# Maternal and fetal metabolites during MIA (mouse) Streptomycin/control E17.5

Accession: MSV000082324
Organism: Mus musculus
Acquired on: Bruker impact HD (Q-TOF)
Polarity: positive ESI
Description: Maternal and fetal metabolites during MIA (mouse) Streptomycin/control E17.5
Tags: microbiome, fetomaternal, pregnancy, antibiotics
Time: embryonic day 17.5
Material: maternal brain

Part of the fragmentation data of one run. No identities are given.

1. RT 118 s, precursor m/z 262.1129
peak	Ion m/z	Abund
1	262.113	100
2	132.012	16
3	97.011	14
4	126.092	11
5	141.032	8
6	81.069	7
7	216.110	7
8	167.048	6
9	245.117	6
10	230.055	6
11	150.095	5
12	98.094	5
13	244.081	4
14	205.089	4
15	95.054	3
16	149.015	3
17	169.065	3
18	77.037	3

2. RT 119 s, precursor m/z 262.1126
peak	Ion m/z	Abund
1	262.115	100
2	245.084	17
3	174.990	8
4	107.049	7
5	132.013	7
6	126.091	6
7	82.069	5
8	216.112	5
9	158.116	5
10	230.083	5
11	166.083	5
12	184.077	4
13	188.046	4
14	237.979	4
15	207.017	4
16	218.095	4
17	214.948	4
18	246.085	4

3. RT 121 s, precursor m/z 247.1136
peak	Ion m/z	Abund
1	247.113	100
2	144.084	28
3	230.090	26
4	130.049	23
5	144.102	16
6	127.062	15
7	195.054	11
8	162.026	10
9	231.088	8
10	144.884	8
11	100.048	8
12	114.067	7
13	146.050	7
14	146.119	7
15	159.001	7
16	173.048	7
17	218.952	7
18	189.923	7

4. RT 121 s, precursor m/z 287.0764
peak	Ion m/z	Abund
1	287.080	100
2	268.992	18
3	84.044	16
4	116.071	14
5	129.060	14
6	168.138	14
7	253.117	14
8	150.135	14
9	154.996	14
10	184.026	14
11	226.106	14
12	171.028	13
13	176.107	13
14	187.027	13
15	208.066	13
16	149.123	13
17	165.128	13
18	190.156	12

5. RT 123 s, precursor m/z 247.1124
peak	Ion m/z	Abund
1	247.112	100
2	144.084	14
3	200.079	14
4	113.066	11
5	223.055	11
6	130.052	10
7	168.112	10
8	210.052	10
9	76.021	9
10	88.033	9
11	230.080	9
12	136.048	9
13	202.108	9
14	209.159	9
15	83.085	9
16	179.015	8
17	112.038	8
18	214.017	8

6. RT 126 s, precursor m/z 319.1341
peak	Ion m/z	Abund
1	319.133	100
2	270.083	21
3	141.037	16
4	143.030	15
5	184.078	15
6	123.027	14
7	216.108	11
8	158.121	11
9	301.135	11
10	141.020	9
11	141.088	8
12	276.156	8
13	253.080	7
14	282.154	7
15	109.070	7
16	139.066	7
17	224.051	7
18	106.064	6

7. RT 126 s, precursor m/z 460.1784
peak	Ion m/z	Abund
1	460.178	100
2	177.036	28
3	201.124	27
4	179.045	25
5	331.132	24
6	129.070	20
7	86.096	15
8	269.161	14
9	156.107	13
10	130.048	12
11	227.173	11
12	136.079	11
13	387.182	11
14	130.005	10
15	457.216	10
16	448.720	10
17	458.503	10
18	202.134	10

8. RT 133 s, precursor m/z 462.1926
peak	Ion m/z	Abund
1	462.193	100
2	179.051	36
3	162.030	30
4	86.097	29
5	230.123	28
6	177.033	23
7	130.051	19
8	146.097	18
9	323.075	18
10	365.168	17
11	227.146	17
12	169.100	16
13	296.136	15
14	333.147	15
15	163.028	15
16	273.171	15
17	411.708	14
18	253.120	14

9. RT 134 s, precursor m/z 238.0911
peak	Ion m/z	Abund
1	238.093	100
2	134.099	56
3	146.100	25
4	192.082	19
5	206.041	10
6	172.955	9
7	197.108	8
8	107.090	7
9	154.074	7
10	193.099	7
11	135.103	7
12	207.058	6
13	182.072	6
14	136.088	5
15	183.048	5
16	211.046	3

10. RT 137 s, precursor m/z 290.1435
peak	Ion m/z	Abund
1	290.143	100
2	154.124	23
3	173.082	15
4	212.109	14
5	267.061	12
6	150.139	12
7	133.107	11
8	121.105	10
9	273.122	10
10	184.124	10
11	288.224	10
12	95.084	10
13	249.045	10
14	275.247	9
15	133.012	9
16	272.089	9
17	151.057	8
18	244.133	8

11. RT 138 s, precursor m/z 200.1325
peak	Ion m/z	Abund
1	200.130	100
2	154.124	38
3	171.105	10
4	154.151	9
5	112.112	8
6	170.097	7
7	171.062	7
8	95.088	6
9	101.056	6
10	179.022	6
11	168.098	6
12	156.024	6
13	178.972	6
14	146.965	5
15	157.019	5
16	158.119	5
17	194.998	5
18	172.100	5

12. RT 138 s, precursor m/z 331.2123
peak	Ion m/z	Abund
1	331.211	100
2	149.057	10
3	329.199	8
4	195.039	7
5	293.277	5
6	329.116	5
7	311.249	4
8	288.035	4
9	329.145	4
10	226.124	4
11	150.062	4
12	270.057	4
13	277.984	4
14	190.129	4
15	325.147	4
16	239.051	3
17	184.081	3
18	302.107	3

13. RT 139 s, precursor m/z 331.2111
peak	Ion m/z	Abund
1	331.214	100
2	149.061	25
3	329.197	14
4	318.043	7
5	329.151	7
6	301.110	6
7	315.974	6
8	185.048	6
9	239.017	6
10	255.086	6
11	329.126	6
12	329.096	5
13	123.081	5
14	239.050	5
15	150.048	4
16	237.114	4
17	84.044	4
18	131.999	4

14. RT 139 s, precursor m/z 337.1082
peak	Ion m/z	Abund
1	337.105	100
2	277.147	17
3	130.050	13
4	229.122	12
5	335.188	12
6	272.027	10
7	335.228	9
8	259.118	8
9	323.338	8
10	142.036	8
11	310.142	8
12	99.045	7
13	187.091	7
14	163.044	6
15	204.104	6
16	182.154	6
17	317.223	6
18	84.043	6

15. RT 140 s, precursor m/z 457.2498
peak	Ion m/z	Abund
1	201.126	100
2	134.047	91
3	229.121	53
4	86.096	46
5	334.192	45
6	344.179	44
7	334.689	26
8	230.120	23
9	202.129	23
10	211.151	18
11	342.200	17
12	156.102	12
13	159.087	12
14	195.108	11
15	183.156	11
16	184.106	10
17	197.090	10
18	419.110	9

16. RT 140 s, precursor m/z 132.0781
peak	Ion m/z	Abund
1	132.077	100
2	93.021	40
3	113.966	30
4	120.025	29
5	90.055	23
6	97.024	22
7	121.034	21
8	120.002	15
9	90.042	14
10	82.015	13
11	112.024	13
12	114.068	13
13	122.039	12

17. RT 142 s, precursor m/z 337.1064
peak	Ion m/z	Abund
1	337.106	100
2	132.014	15
3	300.055	13
4	335.181	11
5	270.084	8
6	277.135	8
7	103.084	7
8	190.070	6
9	272.977	6
10	186.996	6
11	303.182	6
12	206.197	5
13	183.028	5
14	173.102	5
15	222.083	5
16	247.165	5
17	199.026	5
18	258.097	4

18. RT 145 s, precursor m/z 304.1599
peak	Ion m/z	Abund
1	304.162	100
2	287.133	15
3	302.140	12
4	212.110	11
5	272.136	11
6	230.119	10
7	200.169	10
8	222.957	10
9	142.952	9
10	154.125	9
11	246.095	9
12	258.112	8
13	287.196	8
14	126.132	8
15	87.028	7
16	205.071	7
17	246.056	7
18	86.006	7

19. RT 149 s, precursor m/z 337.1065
peak	Ion m/z	Abund
1	337.106	100
2	124.043	10
3	270.984	10
4	266.984	9
5	211.070	8
6	190.175	8
7	155.015	7
8	112.081	7
9	159.027	7
10	119.005	6
11	271.177	6
12	84.047	6
13	184.030	6
14	226.999	6
15	180.090	5
16	182.078	5
17	206.170	5
18	317.161	5

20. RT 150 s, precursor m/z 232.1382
peak	Ion m/z	Abund
1	232.139	100
2	215.109	21
3	196.979	21
4	128.143	13
5	217.123	13
6	160.958	13
7	206.018	13
8	223.106	12
9	128.102	10
10	169.107	10
11	178.007	10
12	215.058	10
13	104.998	10
14	214.125	10
15	217.857	10
16	152.113	9
17	87.023	9
18	154.126	8

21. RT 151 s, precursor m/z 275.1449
peak	Ion m/z	Abund
1	275.143	100
2	172.116	70
3	184.098	19
4	160.113	15
5	97.099	14
6	258.122	14
7	116.055	13
8	112.042	12
9	114.123	12
10	228.168	12
11	172.971	11
12	163.024	11
13	206.032	11
14	138.131	10
15	209.071	10
16	245.090	10
17	174.023	10
18	76.023	9

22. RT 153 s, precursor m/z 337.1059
peak	Ion m/z	Abund
1	337.109	100
2	335.222	21
3	210.058	13
4	203.979	11
5	334.203	11
6	288.997	11
7	191.074	10
8	189.169	10
9	134.997	9
10	217.074	9
11	187.900	8
12	303.128	8
13	152.059	7
14	184.124	7
15	255.172	7
16	163.117	7
17	178.073	7
18	301.075	7

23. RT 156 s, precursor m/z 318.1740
peak	Ion m/z	Abund
1	318.176	100
2	240.143	14
3	301.143	13
4	100.035	11
5	182.153	11
6	231.059	10
7	299.140	9
8	234.085	9
9	300.204	9
10	298.136	8
11	196.221	8
12	252.128	7
13	206.974	7
14	227.016	7
15	113.133	7
16	242.198	7
17	154.943	6
18	240.072	6

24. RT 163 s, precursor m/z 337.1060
peak	Ion m/z	Abund
1	337.103	100
2	317.227	27
3	335.221	22
4	299.199	18
5	318.217	17
6	151.109	13
7	270.294	13
8	303.216	13
9	144.018	12
10	133.106	12
11	244.068	12
12	185.098	11
13	153.133	10
14	257.101	10
15	319.220	10
16	255.108	9
17	123.087	9
18	290.109	9

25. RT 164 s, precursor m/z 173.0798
peak	Ion m/z	Abund
1	173.079	100
2	150.015	41
3	147.001	17
4	126.038	15
5	131.927	9
6	133.931	9
7	151.915	8
8	133.966	6
9	132.004	6
10	149.941	5
11	131.947	5

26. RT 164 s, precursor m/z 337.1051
peak	Ion m/z	Abund
1	337.109	100
2	233.155	12
3	335.163	10
4	194.132	9
5	299.203	8
6	85.051	8
7	215.151	8
8	220.155	8
9	225.124	7
10	313.188	7
11	117.071	7
12	184.046	7
13	235.135	7
14	213.047	6
15	157.003	6
16	229.197	6
17	317.164	6
18	95.088	6

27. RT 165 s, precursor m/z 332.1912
peak	Ion m/z	Abund
1	332.190	100
2	149.058	14
3	187.005	13
4	154.127	12
5	312.287	12
6	169.909	11
7	285.093	11
8	330.313	11
9	228.208	11
10	223.102	11
11	290.213	11
12	104.110	10
13	286.190	10
14	115.041	10
15	154.092	10
16	240.108	10
17	135.090	10
18	169.069	10

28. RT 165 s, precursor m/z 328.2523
peak	Ion m/z	Abund
1	328.249	100
2	85.023	12
3	144.103	9
4	244.955	7
5	280.710	6
6	174.962	6
7	241.157	6
8	269.184	6
9	291.200	5
10	167.137	5
11	257.113	5
12	219.043	5
13	258.163	5
14	269.161	5
15	293.740	5
16	237.999	5
17	83.081	4
18	137.129	4

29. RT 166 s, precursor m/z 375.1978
peak	Ion m/z	Abund
1	375.197	100
2	272.190	20
3	242.151	19
4	149.069	16
5	324.199	16
6	159.095	16
7	240.144	15
8	343.677	15
9	165.135	14
10	272.168	14
11	140.059	13
12	339.248	13
13	213.171	12
14	228.983	12
15	109.068	11
16	223.111	11
17	163.108	10
18	97.028	10

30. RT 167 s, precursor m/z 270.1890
peak	Ion m/z	Abund
1	176.146	100
2	270.186	45
3	177.150	12
4	253.055	9
5	161.126	6
6	178.080	6
7	108.089	5
8	219.141	5
9	244.985	5
10	268.078	5
11	148.115	5
12	97.015	4
13	132.079	4
14	210.089	4
15	248.090	4
16	251.210	4
17	255.194	4
18	91.025	4

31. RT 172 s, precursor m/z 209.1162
peak	Ion m/z	Abund
1	209.116	100
2	84.961	13
3	161.103	12
4	172.003	12
5	172.058	11
6	152.110	10
7	169.982	9
8	125.980	8
9	140.144	8
10	143.996	8
11	166.980	7
12	93.067	6
13	148.985	6

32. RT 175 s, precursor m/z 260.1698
peak	Ion m/z	Abund
1	260.168	100
2	243.138	15
3	156.178	11
4	214.176	10
5	157.174	8
6	243.212	8
7	223.064	7
8	214.131	7
9	244.154	6
10	133.978	6
11	184.990	6
12	240.857	6
13	87.026	6
14	88.986	5
15	171.119	5
16	197.121	5
17	96.089	5
18	128.953	5

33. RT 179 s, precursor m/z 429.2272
peak	Ion m/z	Abund
1	429.230	100
2	413.262	15
3	119.086	13
4	174.100	9
5	135.079	8
6	83.050	7
7	383.055	7
8	395.253	7
9	231.006	6
10	314.997	6
11	149.057	6
12	411.848	6
13	191.057	6
14	219.014	5
15	345.047	5
16	383.291	5
17	391.993	5
18	114.057	5

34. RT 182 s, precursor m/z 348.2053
peak	Ion m/z	Abund
1	113.060	100
2	348.209	18
3	234.135	12
4	303.066	12
5	277.998	8
6	254.939	8
7	332.243	8
8	286.993	7
9	292.991	7
10	111.079	7
11	297.258	7
12	113.137	7
13	226.162	7
14	331.191	7
15	114.065	6
16	282.153	6
17	97.102	6
18	181.101	6

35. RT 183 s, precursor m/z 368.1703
peak	Ion m/z	Abund
1	368.169	100
2	117.069	22
3	141.073	22
4	143.088	15
5	134.028	12
6	106.068	10
7	351.148	10
8	248.082	8
9	224.090	8
10	279.120	8
11	323.172	8
12	211.086	7
13	250.909	7
14	220.093	7
15	272.048	7
16	131.000	7
17	310.215	6
18	220.189	6

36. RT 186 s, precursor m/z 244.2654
peak	Ion m/z	Abund
1	244.263	100
2	135.118	17
3	231.059	13
4	175.016	12
5	190.084	12
6	242.289	11
7	183.139	11
8	125.025	11
9	229.132	11
10	223.037	10
11	185.982	9
12	217.092	9
13	202.212	8
14	171.108	7
15	188.078	7
16	211.060	7
17	131.000	6
18	200.147	6

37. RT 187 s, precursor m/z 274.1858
peak	Ion m/z	Abund
1	274.186	100
2	257.162	15
3	170.190	13
4	228.178	8
5	253.094	5
6	171.197	5
7	87.026	4
8	257.128	4
9	146.997	3
10	248.052	3
11	244.097	3
12	181.027	3
13	214.059	3
14	135.077	3
15	211.159	3
16	231.984	3
17	126.030	3
18	153.089	3

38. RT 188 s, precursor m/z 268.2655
peak	Ion m/z	Abund
1	268.266	100
2	137.046	9
3	136.067	8
4	208.975	7
5	223.182	7
6	237.090	7
7	206.824	6
8	229.217	6
9	84.959	5
10	158.098	5
11	221.159	5
12	249.065	5
13	130.971	5
14	252.133	4
15	167.022	4
16	201.091	4
17	203.993	4
18	224.904	4

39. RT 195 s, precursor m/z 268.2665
peak	Ion m/z	Abund
1	268.265	100
2	136.061	13
3	232.099	10
4	137.050	9
5	143.093	7
6	209.149	7
7	249.254	7
8	117.073	6
9	227.123	6
10	158.094	5
11	181.108	5
12	149.019	5
13	249.184	5
14	255.830	5
15	95.085	5
16	165.165	5
17	192.185	5
18	219.006	5

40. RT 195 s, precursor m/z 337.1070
peak	Ion m/z	Abund
1	337.105	100
2	335.232	11
3	335.193	10
4	307.183	8
5	299.127	7
6	271.094	7
7	190.939	6
8	133.039	6
9	253.137	6
10	101.060	6
11	191.029	6
12	216.142	6
13	335.147	6
14	277.221	5
15	175.935	5
16	302.211	5
17	167.103	5
18	98.982	5

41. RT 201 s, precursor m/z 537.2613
peak	Ion m/z	Abund
1	415.212	100
2	119.086	97
3	123.056	97
4	135.082	26
5	416.218	24
6	281.142	17
7	120.090	16
8	124.059	7
9	136.086	5
10	107.087	4
11	147.066	4
12	537.268	4
13	534.284	3
14	282.147	3
15	129.053	3
16	397.203	2
17	445.198	2

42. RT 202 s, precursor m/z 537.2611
peak	Ion m/z	Abund
1	123.057	100
2	119.087	94
3	415.213	69
4	135.082	26
5	416.216	14
6	120.091	11
7	124.059	10
8	281.140	10
9	136.086	4
10	537.266	3
11	417.219	3
12	147.067	2
13	415.157	2

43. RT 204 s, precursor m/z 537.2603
peak	Ion m/z	Abund
1	119.086	100
2	123.056	86
3	415.212	75
4	135.082	31
5	281.141	15
6	120.091	13
7	416.216	11
8	107.090	5
9	124.060	5
10	415.155	5
11	129.054	5
12	437.192	5
13	147.066	4
14	537.255	4
15	133.067	4
16	417.217	4
17	282.147	3
18	326.671	3

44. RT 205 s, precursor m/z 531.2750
peak	Ion m/z	Abund
1	119.086	100
2	437.197	36
3	118.087	27
4	263.125	20
5	120.089	18
6	133.065	16
7	531.270	15
8	415.215	12
9	135.080	9
10	100.060	7
11	438.183	6
12	298.310	6
13	111.047	6
14	411.192	6
15	133.083	6
16	426.207	5
17	468.936	5
18	528.413	5

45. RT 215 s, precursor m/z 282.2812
peak	Ion m/z	Abund
1	282.282	100
2	252.265	32
3	264.270	13
4	96.080	11
5	230.006	8
6	167.018	8
7	277.023	7
8	210.974	7
9	236.079	7
10	135.081	7
11	213.000	6
12	95.050	6
13	266.151	6
14	217.007	6
15	225.171	6
16	228.910	6
17	135.120	5
18	185.145	5

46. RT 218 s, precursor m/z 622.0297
peak	Ion m/z	Abund
1	622.032	100
2	361.273	16
3	362.273	10
4	245.941	9
5	540.008	6
6	269.231	5
7	455.992	5
8	104.111	5
9	477.981	5
10	393.970	4
11	203.180	4
12	310.181	4
13	134.106	3
14	263.953	3
15	347.128	3
16	373.028	3
17	411.985	3
18	475.990	3

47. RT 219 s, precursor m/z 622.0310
peak	Ion m/z	Abund
1	622.031	100
2	361.274	22
3	362.277	8
4	477.994	6
5	541.022	4
6	331.958	4
7	540.008	4
8	227.925	3
9	475.987	3
10	290.939	3
11	338.306	3
12	393.965	3
13	310.187	3
14	437.189	3
15	259.213	3
16	311.899	3
17	167.144	2
18	457.982	2

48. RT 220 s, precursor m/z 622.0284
peak	Ion m/z	Abund
1	622.032	100
2	361.277	10
3	540.012	6
4	269.226	4
5	310.179	3
6	310.924	3
7	413.971	3
8	477.996	3
9	269.944	2
10	503.018	2
11	541.006	2
12	247.937	2
13	393.971	2
14	245.947	2
15	248.919	2
16	530.615	2
17	243.940	2
18	98.070	2

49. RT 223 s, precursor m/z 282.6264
peak	Ion m/z	Abund
1	172.952	100
2	136.936	74
3	190.964	66
4	246.016	63
5	243.179	51
6	115.061	49
7	254.120	46
8	133.070	45
9	174.955	43
10	149.099	40
11	149.130	40
12	265.218	40
13	107.091	38
14	228.970	38
15	259.025	38
16	281.028	38
17	151.999	35
18	269.113	35

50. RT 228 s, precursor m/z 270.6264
peak	Ion m/z	Abund
1	136.931	100
2	190.967	84
3	241.151	73
4	172.958	71
5	210.976	41
6	154.941	40
7	226.124	38
8	118.920	34
9	213.116	30
10	132.093	29
11	240.173	24
12	223.214	24
13	196.074	21
14	228.985	21
15	253.166	21
16	262.109	21
17	166.120	20
18	225.115	20

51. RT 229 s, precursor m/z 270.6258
peak	Ion m/z	Abund
1	136.930	100
2	190.969	84
3	154.946	76
4	118.922	62
5	226.125	48
6	172.960	41
7	178.057	40
8	232.971	39
9	137.046	37
10	177.130	35
11	227.079	34
12	253.018	34
13	169.115	32
14	251.203	30
15	195.011	29
16	248.047	29
17	115.966	28
18	198.941	28

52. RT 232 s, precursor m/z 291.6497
peak	Ion m/z	Abund
1	184.074	100
2	125.003	25
3	228.985	24
4	112.991	23
5	255.131	21
6	198.969	17
7	104.108	17
8	283.145	16
9	190.969	14
10	210.970	14
11	258.039	13
12	271.736	12
13	136.939	11
14	162.944	11
15	135.071	9
16	161.965	9
17	226.937	9
18	134.021	8

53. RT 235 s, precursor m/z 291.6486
peak	Ion m/z	Abund
1	184.075	100
2	169.044	86
3	190.966	86
4	231.119	84
5	154.937	78
6	125.001	67
7	151.076	60
8	277.215	59
9	140.054	57
10	210.968	57
11	273.195	57
12	275.011	57
13	221.108	52
14	230.908	52
15	255.090	51
16	218.888	49
17	86.096	48
18	216.983	48

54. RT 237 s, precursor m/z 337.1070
peak	Ion m/z	Abund
1	337.106	100
2	293.026	20
3	105.051	18
4	328.113	15
5	288.109	14
6	335.197	14
7	293.160	14
8	200.885	12
9	81.035	11
10	184.070	11
11	179.071	10
12	252.023	10
13	291.214	10
14	248.944	10
15	319.236	10
16	166.864	9
17	277.184	9
18	291.256	9

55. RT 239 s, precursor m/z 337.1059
peak	Ion m/z	Abund
1	337.106	100
2	299.152	18
3	253.125	12
4	335.176	11
5	176.074	11
6	99.117	10
7	326.199	10
8	303.238	9
9	285.938	9
10	313.091	9
11	283.051	8
12	240.101	8
13	119.085	7
14	326.666	7
15	332.207	7
16	93.070	6
17	275.049	6

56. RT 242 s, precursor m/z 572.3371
peak	Ion m/z	Abund
1	425.285	100
2	572.341	99
3	322.259	79
4	570.356	56
5	313.272	44
6	184.075	43
7	570.283	25
8	323.262	24
9	104.108	23
10	426.288	19
11	385.276	14
12	555.294	11
13	340.265	10
14	125.001	10
15	387.289	8
16	296.241	7
17	388.293	7
18	552.347	6

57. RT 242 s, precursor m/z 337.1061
peak	Ion m/z	Abund
1	337.107	100
2	335.241	35
3	131.017	18
4	107.068	18
5	275.202	18
6	195.130	17
7	293.022	17
8	331.217	16
9	239.145	15
10	246.995	15
11	243.167	15
12	141.122	14
13	173.135	14
14	265.025	14
15	308.104	14
16	236.173	14
17	119.087	13
18	321.110	13

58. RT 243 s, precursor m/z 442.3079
peak	Ion m/z	Abund
1	442.311	100
2	132.078	50
3	90.055	8
4	114.065	8
5	421.176	5
6	440.324	5
7	119.080	5
8	134.107	5
9	256.901	5
10	364.703	5
11	210.958	5
12	344.964	5
13	434.938	5
14	187.010	5
15	209.005	5
16	241.976	5
17	307.080	4
18	178.051	4

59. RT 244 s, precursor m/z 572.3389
peak	Ion m/z	Abund
1	572.340	100
2	322.260	90
3	425.286	60
4	184.075	55
5	570.357	55
6	426.290	20
7	323.262	20
8	104.108	13
9	313.277	13
10	340.284	10
11	296.241	9
12	569.341	9
13	479.295	9
14	130.055	8
15	427.285	7
16	387.298	7
17	406.279	6
18	81.073	6

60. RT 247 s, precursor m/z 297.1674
peak	Ion m/z	Abund
1	277.157	100
2	240.106	65
3	184.073	53
4	239.242	49
5	104.110	47
6	256.001	47
7	282.018	45
8	203.042	40
9	284.140	37
10	154.950	36
11	210.973	33
12	215.045	33
13	224.069	33
14	261.155	33
15	99.120	32
16	294.146	32
17	286.170	31
18	240.963	30

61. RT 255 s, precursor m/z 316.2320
peak	Ion m/z	Abund
1	316.236	100
2	149.063	32
3	83.087	12
4	299.200	12
5	217.119	12
6	271.233	11
7	90.022	10
8	270.224	10
9	185.079	8
10	105.029	7
11	185.009	7
12	249.079	7
13	212.243	7
14	133.100	7
15	145.011	6
16	213.243	6
17	297.169	6
18	88.042	5

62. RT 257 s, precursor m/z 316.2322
peak	Ion m/z	Abund
1	316.236	100
2	149.061	24
3	76.021	11
4	299.207	11
5	87.028	10
6	150.896	10
7	212.244	10
8	244.899	10
9	123.121	10
10	244.083	8
11	205.129	7
12	164.149	6
13	228.192	6
14	300.220	6
15	272.236	6
16	270.236	6
17	313.019	6
18	109.100	5

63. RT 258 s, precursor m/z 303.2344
peak	Ion m/z	Abund
1	303.233	100
2	290.158	87
3	217.160	46
4	219.144	37
5	118.920	35
6	184.080	34
7	263.197	32
8	198.963	30
9	162.950	30
10	272.156	28
11	281.158	26
12	125.001	25
13	257.200	25
14	128.063	24
15	187.120	23
16	240.993	23
17	158.081	22
18	291.159	21

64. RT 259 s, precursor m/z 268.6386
peak	Ion m/z	Abund
1	178.128	100
2	193.149	77
3	95.082	73
4	192.142	69
5	245.010	57
6	121.064	46
7	244.950	46
8	229.207	44
9	130.077	41
10	149.090	41
11	169.157	41
12	240.136	41
13	121.101	40
14	178.092	37
15	143.007	36
16	177.168	34
17	104.106	33
18	196.072	31

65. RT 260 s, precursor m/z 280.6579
peak	Ion m/z	Abund
1	184.076	100
2	154.945	81
3	112.995	47
4	198.975	37
5	136.933	36
6	172.956	30
7	166.067	24
8	104.108	23
9	240.103	23
10	228.979	22
11	139.031	20
12	210.967	19
13	135.114	17
14	254.998	17
15	134.987	17
16	193.193	16
17	97.104	16
18	118.923	16

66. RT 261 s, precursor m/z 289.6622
peak	Ion m/z	Abund
1	240.102	100
2	148.113	68
3	256.004	67
4	214.159	62
5	104.114	42
6	208.959	41
7	217.027	32
8	288.149	32
9	158.046	29
10	214.941	29
11	263.111	29
12	240.075	28
13	184.077	28
14	237.998	28
15	149.120	26
16	281.147	26
17	109.099	25
18	256.140	25

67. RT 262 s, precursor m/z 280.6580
peak	Ion m/z	Abund
1	184.074	100
2	104.108	55
3	216.982	47
4	136.929	35
5	162.954	34
6	172.956	24
7	131.002	22
8	198.965	17
9	228.980	17
10	190.966	16
11	226.013	15
12	166.062	13
13	158.200	12
14	86.095	11
15	150.041	11
16	139.038	11
17	228.942	10
18	180.962	10

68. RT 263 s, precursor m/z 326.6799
peak	Ion m/z	Abund
1	290.161	100
2	310.303	35
3	281.158	33
4	184.075	26
5	326.681	26
6	311.328	19
7	194.886	16
8	240.098	16
9	158.043	15
10	154.033	14
11	112.994	13
12	135.918	13
13	289.864	13
14	241.226	12
15	316.973	12
16	162.948	11
17	95.016	11
18	256.995	11

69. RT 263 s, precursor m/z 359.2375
peak	Ion m/z	Abund
1	359.240	100
2	256.217	22
3	257.220	18
4	130.054	15
5	213.171	14
6	341.243	12
7	239.183	11
8	198.226	11
9	113.014	9
10	256.283	8
11	163.078	8
12	104.108	7
13	136.130	7
14	189.053	7
15	244.034	7
16	309.212	7
17	257.129	7
18	340.175	6

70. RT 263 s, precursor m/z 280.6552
peak	Ion m/z	Abund
1	184.075	100
2	112.991	87
3	263.242	72
4	198.970	68
5	180.957	57
6	136.934	56
7	86.095	48
8	161.142	43
9	154.943	39
10	240.033	37
11	172.952	36
12	253.143	34
13	167.047	33
14	104.110	29
15	116.002	28
16	121.019	28
17	228.985	27
18	176.965	26

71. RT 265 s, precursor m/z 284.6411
peak	Ion m/z	Abund
1	154.943	100
2	165.135	97
3	136.933	76
4	230.977	76
5	196.955	68
6	247.045	66
7	207.214	61
8	184.943	58
9	212.144	58
10	98.975	55
11	244.289	55
12	217.061	53
13	269.213	50
14	135.112	47
15	277.134	47
16	154.912	42
17	158.027	42
18	170.939	37

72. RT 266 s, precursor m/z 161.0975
peak	Ion m/z	Abund
1	161.098	100
2	113.964	13
3	117.981	9
4	128.066	8
5	115.980	5

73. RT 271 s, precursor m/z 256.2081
peak	Ion m/z	Abund
1	256.209	100
2	212.148	10
3	112.076	8
4	214.144	8
5	145.109	7
6	172.119	7
7	147.079	7
8	168.047	6
9	237.033	6
10	158.097	6
11	221.041	6
12	239.136	6
13	243.008	6
14	251.085	6
15	188.137	5
16	107.085	5
17	213.156	5
18	131.088	5

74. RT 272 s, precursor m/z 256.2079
peak	Ion m/z	Abund
1	256.206	100
2	198.129	22
3	80.951	17
4	200.146	16
5	135.117	12
6	254.212	12
7	125.094	11
8	130.998	11
9	209.158	11
10	171.151	11
11	150.140	11
12	212.149	11
13	196.106	10
14	215.164	10
15	174.994	9
16	170.077	9
17	170.986	9
18	223.058	9
